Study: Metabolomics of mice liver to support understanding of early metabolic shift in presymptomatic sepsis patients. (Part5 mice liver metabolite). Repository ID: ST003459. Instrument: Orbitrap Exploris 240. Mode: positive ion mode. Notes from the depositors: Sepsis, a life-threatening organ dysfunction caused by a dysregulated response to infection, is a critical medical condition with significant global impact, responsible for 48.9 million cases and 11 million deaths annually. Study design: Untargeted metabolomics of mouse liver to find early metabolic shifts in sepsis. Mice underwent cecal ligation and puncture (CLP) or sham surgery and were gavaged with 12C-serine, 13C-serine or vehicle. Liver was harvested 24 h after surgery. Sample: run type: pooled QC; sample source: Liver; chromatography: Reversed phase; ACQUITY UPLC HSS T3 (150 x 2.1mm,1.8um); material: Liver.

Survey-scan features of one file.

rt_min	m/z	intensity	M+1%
7.20	621.393	4.0e5	-
7.20	921.503	4.0e5	-
7.20	803.290	3.6e5	-
7.20	710.888	3.6e5	61
7.20	742.092	3.2e5	107
7.20	921.642	3.0e5	-
7.20	645.349	3.0e5	-
7.20	560.821	2.7e5	-
7.21	858.236	1.1e6	-
7.21	686.591	1.0e6	-
7.21	839.980	1.0e6	58
7.21	588.831	9.2e5	58
7.21	686.791	8.7e5	-
7.21	686.993	6.4e5	-
7.21	560.654	4.9e5	-
7.21	857.736	4.8e5	-
7.21	710.988	4.7e5	-
7.21	687.192	4.4e5	-
7.21	629.032	4.0e5	-
7.21	273.167	3.5e5	-
7.21	711.288	3.0e5	-
7.21	770.403	2.8e5	-
7.21	117.091	2.4e5	-
7.21	314.850	1.8e5	-
7.21	560.320	1.5e5	-
7.22	857.986	1.0e6	74
7.22	830.050	4.2e5	-
7.22	572.326	2.6e5	-
7.22	207.159	2.2e5	-
7.22	141.091	1.6e5	-
7.23	817.468	6.3e5	-
7.23	673.704	5.6e5	-
7.23	719.988	4.8e5	-
7.23	809.112	4.2e5	75
7.23	809.280	3.4e5	-
7.23	674.039	3.3e5	-
7.23	101.060	3.2e5	-
7.23	825.466	3.1e5	-
7.23	835.438	3.0e5	-
7.23	197.117	2.3e5	-
7.23	207.099	2.3e5	-
7.23	211.133	2.2e5	-
7.24	709.697	1.2e6	-
7.24	710.127	1.1e6	-
7.24	199.094	1.1e6	-
7.24	103.039	1.0e6	-
7.24	177.112	1.0e6	-
7.24	155.047	1.0e6	-
7.24	827.647	8.6e5	71
7.24	710.270	7.9e5	-
7.24	839.817	6.4e5	-
7.24	741.554	6.3e5	-
7.24	167.107	4.0e5	-
7.24	839.652	3.9e5	-
7.24	746.709	2.8e5	-
7.24	164.984	1.9e5	-
7.26	356.255	1.4e6	-
7.26	711.842	1.4e6	-
7.26	711.985	1.1e6	-
7.26	711.699	8.8e5	-
7.26	712.128	8.3e5	-
7.26	638.877	7.0e5	75
7.26	741.839	6.2e5	-
7.26	829.981	5.9e5	-
7.26	712.272	5.4e5	-
7.26	649.236	4.7e5	-
7.26	842.154	4.7e5	-
7.26	861.242	4.0e5	159
7.26	746.566	3.5e5	-
7.26	711.555	3.3e5	-
7.26	712.414	3.3e5	-
7.26	812.171	3.1e5	-
7.26	818.807	2.6e5	-
7.27	830.148	1.4e6	140
7.27	861.490	8.3e5	-
7.27	689.595	7.5e5	-
7.27	181.071	7.1e5	-
7.27	689.394	6.2e5	-
7.27	392.255	4.7e5	-
7.27	84.960	2.2e5	-
7.28	88.021	7.6e5	-
7.28	179.107	7.3e5	-
7.28	163.060	7.1e5	-
7.28	151.112	6.3e5	-
7.28	689.795	6.0e5	-
7.28	223.130	4.4e5	-
7.28	189.037	4.1e5	-
7.28	304.894	1.8e5	-
7.29	684.942	6.8e5	-
7.29	189.112	6.3e5	-
7.29	171.102	6.3e5	-
7.29	202.144	4.7e5	-
7.29	183.102	3.5e5	-
7.30	794.441	4.4e5	-
7.32	101.096	1.3e6	-
7.32	195.099	5.4e5	-
7.32	185.115	5.0e5	-
7.33	155.107	9.0e5	-
7.33	191.972	3.9e5	-
7.33	173.117	3.5e5	-
7.34	843.979	5.7e5	-
7.38	783.500	8.5e5	-
7.38	734.719	5.9e5	-
7.39	467.196	1.5e6	-
7.39	734.593	6.5e5	-
7.39	839.753	6.5e5	-
7.39	867.457	4.7e5	-
7.40	866.907	9.9e5	-
7.40	758.416	9.4e5	-
7.40	183.138	8.1e5	-
7.40	758.792	8.1e5	-
7.40	222.146	7.0e5	-
7.40	901.206	5.2e5	-
7.41	225.043	1.2e6	-
7.44	796.565	1.1e6	-
7.47	798.143	1.3e6	-
7.47	826.792	1.3e6	-
7.48	746.845	1.4e6	-
7.48	309.227	1.0e6	-
7.48	811.558	6.9e5	-
7.49	771.572	1.0e6	-
7.49	810.528	8.4e5	-
7.49	857.113	8.1e5	-
7.49	203.086	7.4e5	-
7.50	771.503	8.1e5	-
7.51	703.635	1.1e6	-
7.56	212.165	1.1e6	-
7.56	225.043	3.7e5	-
7.57	158.027	9.4e5	-
7.59	268.188	8.4e5	-
7.59	839.909	4.6e5	-
7.62	203.128	1.3e6	-
7.62	225.110	6.1e5	-
7.62	238.179	4.4e5	-
7.62	185.117	4.0e5	-
7.64	505.317	7.5e5	-
7.64	209.154	2.8e5	-
7.65	527.330	7.5e5	-
7.65	80.049	3.2e5	-
7.65	381.298	2.5e5	-
7.66	820.456	1.5e6	-
7.66	381.254	1.2e6	-
7.66	205.143	1.1e6	-
7.66	683.212	1.1e6	-
7.66	819.652	9.1e5	83
7.66	169.122	2.9e5	-
7.67	223.133	1.0e6	-
7.67	205.122	7.1e5	-
7.67	186.149	4.8e5	-
7.68	257.222	1.2e6	-
7.68	337.116	8.4e5	-
7.68	144.138	6.3e5	-
7.68	315.134	5.6e5	-
7.69	163.075	7.7e5	-
7.69	384.296	5.7e5	-
7.69	367.269	5.0e5	-
7.69	279.102	2.5e5	-
7.72	217.122	1.1e6	-
7.72	273.110	7.5e5	-
7.73	299.062	1.4e6	-
7.75	378.212	1.2e6	-
7.75	495.224	1.1e6	-
7.76	243.195	1.4e6	-
7.76	242.211	1.0e6	-
7.76	177.055	1.0e6	-
7.76	227.212	7.5e5	-
7.76	249.149	6.8e5	-
7.76	95.085	6.2e5	-
7.76	199.180	4.0e5	-
7.77	107.049	1.4e6	-
7.77	97.101	4.2e5	-
7.77	235.133	3.5e5	-
7.78	109.101	1.1e6	-
7.80	155.107	5.6e5	-
7.80	195.138	3.6e5	-
7.80	213.148	2.3e5	-
7.81	346.222	7.2e5	-
7.81	219.138	3.9e5	-
7.82	237.079	1.0e6	-
7.82	269.175	2.2e5	-
7.83	264.055	9.9e5	-
7.83	240.196	5.0e5	-
7.83	183.138	3.0e5	-
7.83	332.161	2.1e5	-
7.84	170.154	7.9e5	-
7.84	237.157	7.6e5	-
7.84	304.894	5.2e5	-
7.84	215.164	3.7e5	-
7.86	265.104	1.1e6	-
7.86	308.170	5.1e5	-
7.86	237.147	4.4e5	-
7.87	317.243	6.1e5	-
7.87	245.100	2.2e5	-
7.89	534.255	1.0e6	-
7.89	348.990	7.5e5	-
7.89	350.987	7.2e5	-
7.89	176.989	5.5e5	-
7.89	98.984	5.4e5	-
7.89	254.994	5.1e5	-
7.90	392.228	6.2e5	-
